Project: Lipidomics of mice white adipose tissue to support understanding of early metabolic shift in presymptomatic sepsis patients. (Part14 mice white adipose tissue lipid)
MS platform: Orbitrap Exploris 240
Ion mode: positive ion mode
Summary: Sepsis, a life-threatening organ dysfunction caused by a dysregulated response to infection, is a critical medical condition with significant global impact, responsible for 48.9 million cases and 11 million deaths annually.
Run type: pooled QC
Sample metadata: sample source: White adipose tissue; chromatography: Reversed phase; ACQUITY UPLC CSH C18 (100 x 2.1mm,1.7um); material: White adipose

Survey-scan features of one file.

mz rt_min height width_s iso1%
653.285 4.20 7.9e5 4 -
878.209 4.21 1.4e6 4 -
879.210 4.21 1.4e6 3 84
649.124 4.21 1.2e6 11 41
461.323 4.21 1.1e6 5 -
477.297 4.21 7.7e5 3 -
850.178 4.22 1.3e6 4 83
633.150 4.22 1.2e6 13 -
441.297 4.22 7.3e5 5 27
732.186 4.23 1.0e6 3 74
670.241 4.24 2.8e6 40 61
431.068 4.26 1.0e6 15 46
852.230 4.27 6.6e6 6 79
778.210 4.27 1.6e6 4 68
653.124 4.27 1.0e6 5 68
743.175 4.27 6.6e5 5 73
806.244 4.27 6.5e5 5 74
758.276 4.28 7.5e6 5 69
505.087 4.28 4.7e6 5 47
744.261 4.28 4.6e6 5 69
723.143 4.28 4.6e6 4 62
707.169 4.28 3.8e6 4 72
521.118 4.28 2.4e6 5 43
716.229 4.28 9.3e5 5 57
223.064 4.30 1.5e6 14 -
538.181 4.33 4.6e6 5 51
656.190 4.33 9.2e5 6 67
431.104 4.33 6.9e5 4 33
409.368 4.34 1.1e6 5 -
482.457 4.34 7.4e5 4 44
431.350 4.34 6.7e5 3 28
454.426 4.34 6.5e5 6 -
598.149 4.35 2.8e6 5 54
426.394 4.35 1.3e6 4 32
926.250 4.36 2.0e6 5 80
788.196 4.37 2.1e6 7 -
789.197 4.37 1.9e6 7 -
810.222 4.37 1.7e6 9 -
763.109 4.37 1.0e6 6 -
764.106 4.37 9.7e5 6 -
776.195 4.37 8.5e5 7 53
850.179 4.38 2.2e6 5 85
698.499 4.38 6.3e5 5 56
726.531 4.39 3.4e6 5 53
670.468 4.39 2.9e6 4 40
878.210 4.39 1.4e6 5 76
864.195 4.39 9.3e5 5 70
714.250 4.40 6.0e6 4 63
818.243 4.40 4.0e6 8 76
429.089 4.40 2.8e6 8 34
313.114 4.40 7.9e5 4 -
712.112 4.40 6.6e5 7 -
783.110 4.41 5.7e6 7 68
804.227 4.41 4.4e6 7 76
503.887 4.41 1.7e6 5 72
853.231 4.43 3.4e6 5 -
854.229 4.43 3.3e6 5 -
822.236 4.43 1.5e6 9 59
767.135 4.43 1.1e6 5 77
801.120 4.44 1.1e6 5 62
526.410 4.44 1.1e6 4 -
577.126 4.44 9.6e5 8 -
711.111 4.44 8.3e5 8 -
836.253 4.45 6.8e6 5 77
745.154 4.45 4.0e6 5 69
808.223 4.45 3.1e6 10 70
730.538 4.45 1.6e6 5 39
785.147 4.45 1.5e6 9 73
339.289 4.45 9.0e5 5 24
811.221 4.45 8.3e5 9 49
496.472 4.45 7.7e5 5 -
201.112 4.45 7.3e5 4 -
458.384 4.45 6.9e5 5 -
632.223 4.45 6.5e5 5 -
758.276 4.46 8.0e6 6 59
405.373 4.46 1.7e6 4 28
734.512 4.46 1.4e6 6 51
426.394 4.46 6.3e5 4 -
535.170 4.48 2.8e6 5 43
422.399 4.48 1.6e6 5 34
972.164 4.49 7.2e6 9 87
239.095 4.49 3.1e6 5 21
221.084 4.49 2.9e6 5 -
1029.227 4.49 2.6e6 5 76
1028.227 4.49 2.4e6 5 -
447.384 4.49 1.4e6 6 27
1001.193 4.49 1.1e6 10 -
520.473 4.49 8.3e5 5 41
553.152 4.49 7.6e5 3 -
580.228 4.50 4.2e6 5 53
926.249 4.50 1.8e6 5 71
223.059 4.50 6.6e5 4 -
431.068 4.51 2.8e6 5 36
424.333 4.51 2.0e6 5 29
598.503 4.51 6.3e5 5 47
423.326 4.52 9.4e5 5 -
801.552 4.53 7.9e6 5 55
829.583 4.53 1.8e6 4 55
506.087 4.53 9.4e5 5 -
822.481 4.55 3.6e6 5 55
714.249 4.55 2.7e6 5 72
376.313 4.56 2.7e6 5 44
823.604 4.56 9.6e5 5 61
751.619 4.57 3.2e6 5 50
461.435 4.57 1.5e6 5 -
1000.193 4.57 1.3e6 5 -
1002.193 4.57 9.7e5 9 -
555.403 4.57 8.1e5 5 -
672.130 4.57 7.4e5 29 -
836.201 4.58 3.6e6 5 66
633.092 4.58 2.0e6 5 45
281.051 4.58 1.9e6 5 -
373.081 4.58 1.6e6 5 -
298.082 4.58 1.5e6 5 -
762.217 4.58 1.1e6 5 75
638.179 4.58 9.8e5 5 -
1015.212 4.58 7.2e5 5 -
227.448 4.58 6.8e5 6 -
639.179 4.58 6.7e5 5 -
893.264 4.58 6.2e5 3 -
297.082 4.59 6.4e6 5 -
355.070 4.59 6.3e6 5 25
654.210 4.59 3.6e6 5 -
613.111 4.59 3.2e6 4 -
655.211 4.59 2.5e6 5 50
300.061 4.59 1.8e6 5 -
613.079 4.59 1.5e6 5 -
550.445 4.59 1.3e6 5 44
301.059 4.59 1.2e6 4 -
227.022 4.59 7.1e5 5 -
374.081 4.59 6.6e5 4 -
515.409 4.59 6.4e5 5 -
202.078 4.60 7.5e6 5 13
203.086 4.60 1.5e6 5 -
225.043 4.60 1.1e6 7 -
666.450 4.60 8.6e5 5 -
673.132 4.60 6.4e5 13 -
554.442 4.61 5.0e6 5 36
896.166 4.61 1.1e6 10 68
360.362 4.61 6.4e5 30 -
626.180 4.62 1.3e6 6 62
778.211 4.63 2.8e6 6 78
834.273 4.63 1.5e6 7 -
835.275 4.63 1.3e6 6 71
799.141 4.63 9.4e5 7 60
658.440 4.63 8.7e5 3 38
490.232 4.64 3.6e6 5 43
806.243 4.65 3.6e6 5 71
653.124 4.65 1.8e6 7 67
783.165 4.65 1.3e6 7 76
656.226 4.65 7.9e5 3 60
743.174 4.67 3.9e6 7 68
820.259 4.67 1.1e6 6 65
554.175 4.67 9.1e5 5 55
224.128 4.68 9.6e5 51 -
732.553 4.68 6.4e5 6 45
688.491 4.70 7.3e5 5 50
926.250 4.71 1.6e6 3 -
928.249 4.71 1.2e6 3 49
579.105 4.72 1.6e6 3 -
573.126 4.72 1.2e6 2 -
535.170 4.73 2.0e6 3 -
447.118 4.75 7.2e6 7 -
297.083 4.78 7.0e6 6 -
504.108 4.78 6.9e6 5 -
817.259 4.78 6.6e6 8 -
520.139 4.78 5.9e6 5 -
281.051 4.78 5.7e6 7 -
361.026 4.78 4.4e6 6 -
822.278 4.78 4.3e6 9 -
792.245 4.78 4.0e6 6 -
341.018 4.78 3.5e6 7 -
837.292 4.78 3.4e6 8 -
692.463 4.78 2.4e6 8 -
227.022 4.79 6.0e6 6 -
308.026 4.79 3.7e6 7 -
415.037 4.79 3.1e6 7 -
519.139 4.80 8.5e6 6 -
268.978 4.80 8.3e6 6 -
761.210 4.80 7.0e6 5 -
360.028 4.80 5.6e6 5 -
227.449 4.80 3.6e6 6 -
505.105 4.80 3.6e6 6 -
315.093 4.80 3.1e6 8 -
791.249 4.80 3.0e6 14 -
266.999 4.80 2.3e6 5 -
821.283 4.81 6.6e6 10 -
521.136 4.81 4.2e6 6 -
802.246 4.81 3.0e6 8 -
248.059 4.82 3.1e6 7 -
827.243 4.82 3.0e6 8 -
741.156 4.83 2.5e6 6 -
790.248 4.84 5.0e6 8 -
612.164 4.85 4.8e6 16 -
653.443 4.85 1.9e6 3 -
751.619 4.86 2.7e6 5 -
712.515 4.86 1.5e6 3 -
821.239 4.86 1.5e6 5 -
758.276 4.86 1.5e6 10 -
926.250 4.86 1.4e6 8 -
810.261 4.86 1.0e6 3 -
740.521 4.87 1.7e6 6 -
912.197 4.88 4.3e6 5 84
629.196 4.88 3.2e6 41 -
376.313 4.88 1.5e6 3 -
238.099 4.88 1.3e6 76 -
580.228 4.88 7.5e5 3 -
573.126 4.89 1.5e6 3 53
630.194 4.90 2.6e6 37 44
672.242 4.90 1.1e6 17 -
615.162 4.90 7.8e5 12 -
360.363 4.90 6.1e5 38 -
760.528 4.92 1.8e6 9 50
624.520 4.92 1.0e6 5 58
783.110 4.94 3.3e6 7 -
608.465 4.94 1.1e6 6 -
785.108 4.95 2.0e6 7 -
764.106 4.95 1.3e6 4 -
787.107 4.95 8.5e5 5 -
822.147 4.95 7.6e5 5 -
788.196 4.96 2.9e6 5 -
789.197 4.96 2.4e6 5 -
731.245 4.96 1.5e6 7 71
712.528 4.96 6.9e5 6 -
804.227 4.97 1.8e6 5 77
645.476 4.97 1.6e6 5 91
430.653 4.97 6.6e5 5 -
705.212 4.98 3.7e6 41 49
784.110 4.98 2.4e6 6 -
667.177 4.98 2.1e6 14 -
786.108 4.98 1.2e6 6 -
728.145 4.98 7.3e5 6 -
466.426 4.98 6.3e5 3 -
864.231 4.99 2.6e6 12 86
802.162 4.99 2.5e6 5 77
730.245 4.99 2.1e6 8 -
762.541 4.99 8.7e5 14 50
727.143 4.99 7.6e5 6 -
863.216 4.99 7.0e5 2 -
646.479 4.99 6.6e5 5 -
801.161 5.00 2.7e6 6 -
555.176 5.00 7.6e5 52 -
692.465 5.00 6.3e5 6 50
696.483 5.00 6.2e5 4 -
613.165 5.02 2.9e6 15 -
503.108 5.03 7.8e6 5 49
614.162 5.03 2.1e6 15 -
624.255 5.03 2.0e6 5 52
579.196 5.03 1.2e6 8 53
556.173 5.03 6.2e5 30 -
686.182 5.05 1.8e6 6 64
716.522 5.06 7.5e5 7 37
878.248 5.07 6.5e5 11 88
656.190 5.08 2.7e6 5 60
818.243 5.09 4.3e6 5 67
596.223 5.09 2.6e6 10 47
896.166 5.09 1.2e6 11 76
878.570 5.09 6.2e5 8 61
940.228 5.10 1.1e6 5 88
912.197 5.11 3.6e6 6 89
968.259 5.11 1.2e6 6 86
1000.195 5.11 9.8e5 8 80
850.177 5.12 9.1e5 5 -
851.178 5.12 8.1e5 5 64
972.164 5.13 6.5e6 8 86
566.212 5.13 5.4e6 4 49
878.204 5.13 1.4e6 5 83
822.146 5.14 6.1e6 5 77
668.465 5.14 5.0e6 6 39
1028.227 5.14 2.0e6 7 97
852.231 5.14 1.2e6 11 86
892.261 5.14 7.6e5 11 80
675.544 5.15 1.1e6 6 37
819.173 5.15 7.8e5 5 -
714.268 5.15 7.1e5 5 54
820.174 5.15 6.7e5 5 69
700.253 5.16 1.3e6 5 59
563.074 5.16 6.4e5 5 55
595.137 5.18 6.0e6 5 54
672.218 5.18 2.0e6 4 64
655.194 5.18 1.1e6 5 -
728.284 5.18 1.1e6 5 68
628.494 5.18 7.0e5 5 38
624.520 5.19 1.3e6 5 39
517.159 5.19 1.3e6 6 44
579.105 5.19 6.4e5 7 50
535.170 5.20 7.4e6 6 51
552.197 5.20 4.0e6 7 51
577.217 5.20 6.4e5 5 -
854.209 5.21 1.0e6 5 75
754.538 5.22 2.6e6 7 54
778.538 5.22 1.1e6 7 48
983.313 5.22 9.5e5 6 79
982.313 5.22 9.1e5 6 -
686.512 5.22 7.5e5 14 45
911.274 5.22 7.3e5 6 62
910.275 5.22 7.2e5 8 -
900.560 5.23 8.3e5 5 44
926.249 5.24 7.7e6 6 85
736.528 5.25 3.6e6 9 51
718.481 5.27 3.1e6 6 50
707.112 5.27 1.0e6 4 56
714.214 5.28 1.2e6 5 68
728.230 5.28 6.4e5 6 70
678.507 5.30 1.2e6 8 38
471.381 5.30 7.0e5 6 38
738.304 5.31 2.7e6 5 71
466.425 5.31 1.9e6 5 35
211.206 5.31 7.5e5 5 -
508.473 5.31 6.3e5 5 41
820.240 5.32 5.8e6 6 48
449.399 5.32 3.9e6 5 26
522.488 5.32 1.7e6 6 49
667.177 5.32 1.5e6 5 60
431.388 5.32 1.1e6 6 43
764.252 5.32 8.8e5 6 -
745.154 5.33 6.1e6 5 68
788.196 5.33 5.4e6 4 79
780.553 5.33 1.7e6 7 54
494.457 5.33 1.2e6 6 -
822.146 5.33 1.0e6 6 -
829.105 5.33 8.9e5 5 75
655.104 5.33 7.1e5 5 -
764.106 5.34 1.4e6 5 -
1033.132 5.34 7.3e5 5 67
1032.131 5.34 6.8e5 6 -
818.242 5.35 8.5e6 6 74
673.167 5.35 3.0e6 6 69
738.542 5.35 2.2e6 12 43
822.237 5.35 1.2e6 7 31
380.331 5.35 8.7e5 6 -
974.162 5.35 6.9e5 5 -
462.147 5.36 2.2e6 7 39
701.559 5.37 2.2e6 7 48
731.245 5.39 1.1e6 3 -
804.553 5.40 3.9e6 7 -
926.250 5.44 3.6e6 10 -
854.569 5.44 2.4e6 7 60
805.559 5.44 1.9e6 7 -
723.143 5.44 7.7e5 9 -
358.068 5.44 6.4e5 6 -
371.101 5.45 8.4e6 7 30
671.167 5.45 7.0e6 5 -
940.229 5.45 4.6e6 7 95
299.062 5.45 3.5e6 6 16
578.127 5.45 3.0e6 4 52
697.256 5.45 2.1e6 5 -
933.127 5.45 1.8e6 5 70
268.978 5.45 1.7e6 7 -
675.199 5.45 1.5e6 5 54
610.183 5.45 1.2e6 5 -
910.271 5.45 1.1e6 6 83
308.026 5.45 9.0e5 5 -
281.052 5.45 8.3e5 7 -
373.081 5.45 8.1e5 5 -
445.120 5.46 6.5e6 6 38
672.165 5.46 6.0e6 6 -
691.172 5.46 4.1e6 5 -
804.265 5.46 3.6e6 18 67
692.170 5.46 3.1e6 5 -
203.086 5.46 2.9e6 5 -
954.241 5.46 2.4e6 6 71
693.170 5.46 2.4e6 5 40
704.524 5.46 2.3e6 9 31
684.256 5.46 1.8e6 7 54
519.138 5.46 1.5e6 5 40
807.265 5.46 1.2e6 12 -
655.220 5.46 1.1e6 5 -
429.089 5.46 1.0e6 8 45
801.162 5.46 9.1e5 8 -
930.245 5.46 8.7e5 8 -
227.452 5.46 6.8e5 7 -
799.159 5.46 6.3e5 18 -
221.084 5.46 6.2e5 4 -
968.260 5.47 7.7e6 5 84
577.126 5.47 4.8e6 5 -
832.295 5.47 3.8e6 12 81
927.251 5.47 3.3e6 8 87
684.454 5.47 1.7e6 5 -
285.010 5.47 1.5e6 6 -
359.029 5.47 1.1e6 5 -
797.162 5.47 1.0e6 18 -
656.217 5.47 9.8e5 5 62
225.043 5.47 8.6e5 4 -
500.466 5.47 7.6e5 4 -
227.449 5.47 7.4e5 7 -
726.305 5.48 5.3e6 5 60
1000.266 5.48 1.9e6 6 101
711.268 5.48 1.5e6 6 -
944.227 5.48 1.4e6 7 -
611.363 5.48 9.9e5 4 -
919.153 5.48 9.5e5 5 -
706.482 5.48 9.4e5 5 -
918.150 5.48 6.8e5 7 -
759.207 5.49 9.1e5 4 -
415.037 5.49 6.4e5 7 -
744.260 5.51 2.4e6 46 74
837.621 5.52 7.4e5 5 -
972.164 5.57 3.6e6 6 94
1000.194 5.57 9.7e5 6 94
